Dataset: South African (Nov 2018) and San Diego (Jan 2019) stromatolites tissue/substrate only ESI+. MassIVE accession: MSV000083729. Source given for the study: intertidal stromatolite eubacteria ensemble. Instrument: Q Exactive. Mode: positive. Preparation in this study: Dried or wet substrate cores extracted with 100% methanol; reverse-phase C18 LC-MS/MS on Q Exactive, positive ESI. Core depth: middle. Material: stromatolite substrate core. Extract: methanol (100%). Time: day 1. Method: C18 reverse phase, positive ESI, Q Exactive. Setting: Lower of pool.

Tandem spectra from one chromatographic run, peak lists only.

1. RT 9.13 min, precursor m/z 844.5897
m/z, INTENSITY
844.587, 29
757.522, 19
741.532, 33
727.513, 20
723.518, 100
705.502, 10
611.964, 5
471.968, 6
471.572, 6
441.255, 6
347.220, 18
329.210, 19
289.216, 5
184.073, 14
149.968, 4
140.068, 26
138.927, 5
86.096, 4

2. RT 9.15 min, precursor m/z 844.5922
m/z, INTENSITY
844.589, 29
757.518, 23
741.526, 27
727.512, 26
723.518, 100
705.508, 5
647.517, 4
459.271, 6
347.218, 7
329.208, 23
290.221, 5
289.216, 8
189.862, 4
185.077, 5
184.073, 15
172.143, 4
140.068, 21
91.866, 11

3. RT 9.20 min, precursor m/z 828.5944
m/z, INTENSITY
828.597, 18
769.516, 5
749.160, 2
741.527, 100
725.531, 3
685.493, 3
645.483, 2
587.426, 6
532.788, 1
459.274, 7
430.710, 2
347.219, 29
319.224, 2
184.073, 3
146.982, 2
113.060, 3
86.096, 1
85.029, 2

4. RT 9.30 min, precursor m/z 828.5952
m/z, INTENSITY
828.595, 21
741.527, 100
725.522, 5
723.517, 6
562.577, 5
347.220, 11
329.208, 7
184.073, 7
143.944, 4
113.059, 4
92.066, 4
91.869, 5
91.864, 5
85.029, 5
83.946, 3

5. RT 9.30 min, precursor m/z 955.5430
m/z, INTENSITY
677.246, 18
645.217, 48
627.208, 88
572.188, 50
555.188, 100
523.157, 52
513.177, 63
199.131, 5
193.185, 5
193.004, 5
168.172, 6

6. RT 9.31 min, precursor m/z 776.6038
m/z, INTENSITY
776.604, 100
771.743, 6
446.348, 31
428.337, 18
331.264, 11
250.094, 5
236.149, 75
184.073, 12
179.143, 5
144.102, 14

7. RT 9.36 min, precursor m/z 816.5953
m/z, INTENSITY
816.595, 35
757.521, 20
729.526, 100
713.527, 10
711.519, 24
671.500, 6
553.624, 7
538.075, 6
280.000, 5
208.955, 5
184.073, 9
91.869, 7
91.864, 7

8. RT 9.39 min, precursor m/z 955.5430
m/z, INTENSITY
803.895, 7
677.245, 24
645.217, 49
627.209, 79
595.188, 7
572.189, 64
567.187, 9
555.186, 100
551.193, 9
523.155, 40
513.176, 64
184.214, 6
115.029, 5
91.866, 10
82.878, 5
82.117, 6
77.006, 5

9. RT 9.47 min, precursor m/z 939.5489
m/z, INTENSITY
661.254, 4
629.224, 79
569.202, 10
556.195, 100
552.644, 3
524.171, 6
497.181, 14
243.899, 3

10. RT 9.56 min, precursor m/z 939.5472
m/z, INTENSITY
661.254, 2
629.224, 68
597.203, 2
587.214, 2
574.207, 1
569.203, 8
556.195, 100
524.164, 3
497.182, 16
496.173, 1

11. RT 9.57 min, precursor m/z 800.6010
m/z, INTENSITY
800.598, 45
738.599, 11
718.153, 3
713.532, 18
697.532, 5
683.517, 8
679.527, 100
417.298, 8
415.283, 25
377.306, 5
236.149, 4
184.073, 25
140.068, 87
122.058, 3
94.873, 2
91.867, 5
86.097, 3

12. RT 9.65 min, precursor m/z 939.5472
m/z, INTENSITY
661.249, 3
629.224, 62
597.198, 1
587.213, 1
574.206, 1
569.203, 5
556.195, 100
524.171, 2
497.182, 14
496.173, 2
91.866, 1

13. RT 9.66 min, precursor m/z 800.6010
m/z, INTENSITY
800.604, 49
738.596, 5
713.532, 16
697.526, 6
679.526, 100
551.254, 4
417.295, 8
415.281, 18
377.306, 6
292.880, 4
184.073, 38
140.068, 92
122.058, 4
98.039, 3
91.868, 9
86.096, 6
81.070, 4

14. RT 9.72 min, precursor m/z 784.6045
m/z, INTENSITY
784.605, 57
710.566, 16
697.537, 100
687.725, 3
444.343, 2
417.298, 8
415.283, 4
187.166, 2
185.075, 3
184.073, 17
136.870, 2
129.164, 2
113.060, 7
91.868, 5
86.096, 4
85.029, 2

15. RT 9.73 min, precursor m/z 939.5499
m/z, INTENSITY
777.098, 3
661.248, 7
629.224, 66
569.202, 4
556.195, 100
541.240, 2
520.254, 3
497.182, 14
496.172, 3
454.786, 3
104.041, 2
80.092, 2

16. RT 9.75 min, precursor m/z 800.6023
m/z, INTENSITY
800.604, 40
796.220, 3
738.602, 11
713.528, 13
704.417, 2
695.454, 2
683.524, 7
679.527, 100
417.297, 11
415.283, 23
377.307, 4
343.260, 3
184.073, 23
140.068, 75
114.089, 3
91.869, 3
91.864, 2
86.096, 3

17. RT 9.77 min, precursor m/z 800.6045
m/z, INTENSITY
800.611, 35
738.596, 13
727.464, 4
713.529, 22
703.213, 3
697.536, 7
683.518, 8
679.527, 100
521.293, 4
417.297, 13
415.282, 21
399.285, 4
377.304, 4
184.074, 20
140.068, 78
114.089, 4
104.100, 3
91.867, 6

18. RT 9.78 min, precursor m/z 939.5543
m/z, INTENSITY
786.825, 6
629.223, 59
556.196, 100
526.752, 5
497.181, 15
430.884, 6
301.876, 5
253.716, 5
174.828, 5
136.946, 4

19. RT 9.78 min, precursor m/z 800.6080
m/z, INTENSITY
800.598, 30
738.602, 9
713.536, 21
697.536, 5
683.515, 7
679.526, 100
618.422, 3
520.298, 3
417.298, 11
415.282, 20
377.304, 5
309.940, 3
238.016, 3
184.073, 20
140.068, 85
127.970, 3
91.866, 6
86.097, 4

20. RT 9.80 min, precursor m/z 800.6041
m/z, INTENSITY
738.595, 6
716.613, 4
713.530, 16
683.517, 4
679.527, 100
546.289, 3
417.297, 14
415.282, 21
399.289, 3
377.306, 6
348.672, 2
262.775, 3
184.073, 19
140.068, 77
122.058, 3
114.089, 4
113.893, 2
91.869, 4

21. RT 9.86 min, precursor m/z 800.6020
m/z, INTENSITY
800.605, 46
738.600, 14
713.536, 20
683.520, 10
679.527, 100
651.154, 3
562.017, 3
471.412, 3
417.299, 15
415.282, 18
360.667, 3
184.074, 18
140.068, 80
91.867, 6

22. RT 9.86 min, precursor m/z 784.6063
m/z, INTENSITY
784.605, 55
710.571, 19
697.537, 100
417.297, 8
415.282, 6
230.261, 3
184.073, 15
113.060, 4
86.096, 4
85.028, 6

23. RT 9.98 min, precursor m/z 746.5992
m/z, INTENSITY
672.554, 18
659.522, 100
659.417, 8
640.188, 5
611.840, 6
556.529, 5
538.519, 21
527.990, 5
460.400, 82
435.374, 6
284.296, 7
266.284, 6
187.869, 5
184.073, 12
169.967, 5
160.193, 4
91.868, 7

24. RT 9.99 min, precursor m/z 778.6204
m/z, INTENSITY
778.619, 100
583.901, 3
579.755, 3
516.390, 17
514.372, 33
498.379, 12
496.360, 21
452.374, 5
252.144, 77
236.148, 14
160.096, 4
118.086, 27
100.075, 6
97.101, 3
95.085, 3
91.866, 5
84.081, 3
81.070, 4

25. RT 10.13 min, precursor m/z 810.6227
m/z, INTENSITY
810.622, 61
736.584, 16
723.554, 100
530.291, 5
508.139, 5
467.309, 6
414.410, 4
391.284, 5
184.073, 5
125.129, 4
113.059, 8
91.868, 8
85.029, 4

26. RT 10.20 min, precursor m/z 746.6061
m/z, INTENSITY
746.611, 100
672.554, 13
659.521, 96
648.002, 6
638.394, 6
538.316, 6
512.526, 7
481.485, 7
460.398, 78
447.418, 7
408.475, 7
397.382, 6
283.174, 15
184.072, 7
144.102, 10
143.070, 7
113.060, 10
89.060, 10

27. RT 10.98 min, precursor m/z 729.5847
m/z, INTENSITY
729.585, 100
637.538, 23
600.262, 3
429.318, 14
415.306, 7
140.919, 3
115.036, 14
79.001, 3

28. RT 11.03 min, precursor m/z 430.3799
m/z, INTENSITY
430.380, 88
403.316, 1
379.725, 1
205.122, 12
191.106, 2
188.110, 1
177.091, 2
166.095, 4
165.091, 100
164.083, 46
137.096, 3
136.088, 5
121.064, 2

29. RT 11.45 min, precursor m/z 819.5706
m/z, INTENSITY
819.572, 100
801.569, 17
775.550, 9
545.942, 5
537.302, 12
192.840, 5
182.233, 4

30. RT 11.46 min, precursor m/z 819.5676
m/z, INTENSITY
819.571, 100
801.566, 14
775.546, 12
621.239, 6
574.347, 6
537.300, 10
399.704, 5
220.995, 4
91.868, 9

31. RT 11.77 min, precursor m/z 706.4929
m/z, INTENSITY
663.453, 34
607.391, 54
551.328, 54
504.151, 3
495.265, 100
439.203, 47
383.140, 25
327.076, 11
242.038, 2

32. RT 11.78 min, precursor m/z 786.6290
m/z, INTENSITY
786.621, 61
712.584, 19
699.553, 100
683.560, 1
504.363, 2
446.363, 1
430.331, 3
419.313, 2
417.298, 13
408.351, 1
395.315, 3
345.277, 1
142.123, 2
124.087, 71
123.092, 1
113.060, 8
91.867, 2
85.028, 3

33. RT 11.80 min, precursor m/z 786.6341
m/z, INTENSITY
712.584, 14
699.553, 62
430.329, 1
417.298, 7
395.315, 2
142.122, 1
124.087, 100
123.091, 2
113.059, 4
85.028, 4
83.060, 1

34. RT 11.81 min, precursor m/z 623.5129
m/z, INTENSITY
606.565, 16
581.190, 10
571.508, 8
468.478, 13
465.478, 25
408.456, 100
354.000, 7
323.256, 12
248.841, 8
116.082, 7
115.036, 27
91.868, 15
91.863, 8

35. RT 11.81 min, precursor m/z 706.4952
m/z, INTENSITY
663.454, 36
607.391, 55
551.328, 51
495.265, 100
439.203, 60
383.140, 33
327.078, 15
307.108, 1
91.865, 1

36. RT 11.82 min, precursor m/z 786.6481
m/z, INTENSITY
712.588, 3
699.554, 18
417.296, 2
124.087, 100
123.092, 2
113.060, 2
85.029, 1
83.060, 1

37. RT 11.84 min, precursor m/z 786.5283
m/z, INTENSITY
712.584, 3
699.553, 20
417.297, 3
124.087, 100
123.092, 2
113.060, 2
91.865, 1
85.028, 1
83.060, 1

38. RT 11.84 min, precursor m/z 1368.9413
m/z, INTENSITY
1067.217, 4
1046.636, 4
765.930, 4
663.453, 74
607.391, 54
551.329, 50
495.265, 100
439.204, 47
383.140, 15
247.259, 4
223.173, 4
147.017, 4

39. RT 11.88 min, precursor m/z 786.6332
m/z, INTENSITY
773.846, 1
731.243, 2
712.585, 17
699.553, 100
446.358, 2
438.391, 1
430.333, 2
417.298, 13
395.317, 4
381.860, 1
339.286, 1
250.072, 1
124.087, 68
123.092, 3
113.060, 7
93.994, 1
91.868, 2
85.029, 4

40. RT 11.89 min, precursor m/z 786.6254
m/z, INTENSITY
786.621, 56
743.238, 2
712.585, 19
699.554, 100
659.707, 2
430.329, 3
419.311, 2
417.296, 10
408.349, 2
395.316, 2
264.176, 1
180.074, 1
142.123, 3
124.087, 28
113.060, 6
101.006, 1
85.028, 3
76.046, 1

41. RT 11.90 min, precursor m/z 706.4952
m/z, INTENSITY
663.456, 33
607.390, 56
551.330, 56
495.267, 100
439.203, 47
383.142, 19
327.078, 10
91.863, 5

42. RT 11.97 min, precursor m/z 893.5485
m/z, INTENSITY
893.555, 7
615.242, 24
614.237, 10
583.223, 2
570.262, 1
555.225, 5
539.242, 100
538.235, 2
524.217, 1
510.202, 4
482.190, 11
481.188, 8

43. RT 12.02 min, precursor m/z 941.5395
m/z, INTENSITY
941.530, 7
881.515, 13
707.864, 5
631.215, 11
603.222, 5
581.241, 34
559.234, 20
527.205, 100
499.213, 5
444.276, 5
85.948, 3
83.910, 4

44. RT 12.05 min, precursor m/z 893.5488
m/z, INTENSITY
893.552, 5
615.240, 26
614.236, 11
583.220, 2
555.221, 3
539.242, 100
538.232, 2
527.472, 1
524.216, 1
510.203, 3
482.189, 10
481.187, 8

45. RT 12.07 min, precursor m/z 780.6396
m/z, INTENSITY
780.642, 100
599.534, 5
516.389, 68
498.378, 40
490.890, 6
454.391, 12
252.144, 96
241.817, 5
216.123, 5
118.086, 22

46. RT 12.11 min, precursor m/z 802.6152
m/z, INTENSITY
802.616, 47
740.613, 8
720.876, 8
715.551, 15
707.199, 8
681.544, 100
548.488, 8
500.934, 7
483.700, 8
436.273, 6
417.297, 30
270.250, 7
140.068, 73
108.936, 6
91.866, 15

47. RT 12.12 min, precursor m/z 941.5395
m/z, INTENSITY
941.528, 8
881.520, 12
859.529, 6
635.027, 4
631.309, 4
631.215, 12
609.469, 4
603.220, 6
581.239, 30
559.230, 22
527.205, 100
499.210, 4
330.697, 3
329.714, 3
229.908, 3
214.883, 3
167.852, 3

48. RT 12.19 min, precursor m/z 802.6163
m/z, INTENSITY
802.615, 41
740.607, 13
715.547, 22
681.544, 100
569.556, 6
454.987, 6
417.297, 36
377.308, 7
299.131, 7
253.261, 5
140.147, 6
140.068, 75
137.174, 5
124.081, 5
119.020, 6
114.089, 5
109.859, 5
89.956, 5

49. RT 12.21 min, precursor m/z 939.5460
m/z, INTENSITY
744.992, 6
690.814, 6
629.228, 38
628.209, 6
602.232, 100
601.230, 44
574.241, 10
556.192, 19
555.186, 9
543.222, 10
526.216, 28
525.215, 27
514.175, 8
513.173, 10
469.189, 7
341.766, 5
86.897, 5

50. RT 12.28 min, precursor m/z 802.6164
m/z, INTENSITY
802.618, 50
740.616, 16
715.543, 16
681.543, 100
417.299, 34
377.303, 11
318.668, 5
140.068, 87

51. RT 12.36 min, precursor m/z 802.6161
m/z, INTENSITY
802.614, 44
740.612, 8
715.547, 20
681.543, 100
569.516, 4
470.084, 3
417.297, 31
236.988, 4
140.068, 80
99.992, 3
91.866, 8
81.889, 3

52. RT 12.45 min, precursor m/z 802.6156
m/z, INTENSITY
802.614, 47
740.617, 13
715.549, 24
685.534, 9
681.542, 100
654.845, 4
626.499, 4
478.115, 5
417.298, 26
399.287, 4
377.304, 7
145.950, 4
140.068, 86
91.866, 9

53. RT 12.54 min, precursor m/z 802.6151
m/z, INTENSITY
802.613, 48
740.617, 12
715.541, 16
685.539, 9
681.543, 100
498.144, 7
417.298, 24
325.669, 6
149.178, 6
140.068, 83

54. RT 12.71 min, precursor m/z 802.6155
m/z, INTENSITY
802.616, 52
740.619, 14
715.544, 22
685.540, 11
681.542, 100
653.545, 7
628.173, 5
622.547, 5
417.298, 29
399.455, 5
377.304, 8
239.776, 6
213.973, 5
205.791, 5
140.068, 94
136.040, 4

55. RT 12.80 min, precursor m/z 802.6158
m/z, INTENSITY
802.613, 54
751.387, 6
740.611, 15
716.943, 5
715.547, 22
685.537, 13
681.543, 100
653.554, 5
417.297, 25
176.962, 4
165.952, 5
140.068, 91

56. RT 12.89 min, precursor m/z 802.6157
m/z, INTENSITY
802.615, 38
740.619, 11
715.544, 17
685.537, 7
681.541, 100
635.447, 4
417.298, 31
377.305, 5
290.849, 3
150.135, 4
140.068, 71
122.058, 4

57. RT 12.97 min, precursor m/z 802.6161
m/z, INTENSITY
802.614, 63
767.713, 7
740.613, 17
715.553, 18
685.538, 10
681.543, 100
550.568, 7
417.298, 32
416.175, 8
377.304, 9
140.068, 90
86.940, 6

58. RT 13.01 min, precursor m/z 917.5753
m/z, INTENSITY
917.568, 32
671.592, 2
639.281, 86
638.272, 25
623.249, 8
607.253, 14
581.239, 12
579.260, 100
551.263, 7
547.239, 3
521.218, 26
507.239, 3
506.225, 3
505.224, 5
465.231, 2
83.086, 2

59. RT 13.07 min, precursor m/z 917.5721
m/z, INTENSITY
917.567, 36
839.074, 4
837.005, 4
639.280, 82
638.275, 27
623.249, 5
607.254, 10
581.236, 9
579.260, 100
579.171, 5
551.262, 4
549.959, 4
521.218, 21
505.225, 5
460.049, 3
317.219, 3
185.013, 3

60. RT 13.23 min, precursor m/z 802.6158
m/z, INTENSITY
802.617, 52
740.613, 7
715.545, 20
685.541, 9
681.543, 100
629.235, 6
583.368, 7
559.660, 6
528.025, 6
504.406, 6
424.403, 6
417.297, 33
333.849, 7
326.105, 7
140.068, 93

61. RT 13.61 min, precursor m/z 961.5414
m/z, INTENSITY
893.554, 14
861.748, 5
675.720, 5
615.256, 6
561.225, 11
554.305, 5
539.242, 100
485.706, 4
441.928, 4
305.794, 4
230.862, 5

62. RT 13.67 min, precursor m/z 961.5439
m/z, INTENSITY
893.551, 13
877.615, 4
824.626, 4
739.597, 5
561.222, 19
539.242, 100
384.344, 4
303.745, 4
288.088, 4
261.091, 4
147.129, 4
131.025, 4
110.995, 4

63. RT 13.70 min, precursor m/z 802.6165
m/z, INTENSITY
802.615, 48
740.612, 11
715.550, 22
685.535, 7
682.169, 5
681.541, 100
543.831, 5
417.297, 42
377.305, 8
182.835, 5
140.068, 86
114.089, 6
101.855, 4

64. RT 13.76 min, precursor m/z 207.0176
m/z, INTENSITY
190.097, 3
189.114, 1
184.001, 12
166.097, 2
165.991, 9
165.113, 5
156.990, 4
149.071, 1
148.086, 3
142.975, 2
138.980, 1
133.974, 23
124.087, 1
116.972, 6
115.964, 100
102.956, 1
98.961, 1
84.946, 1
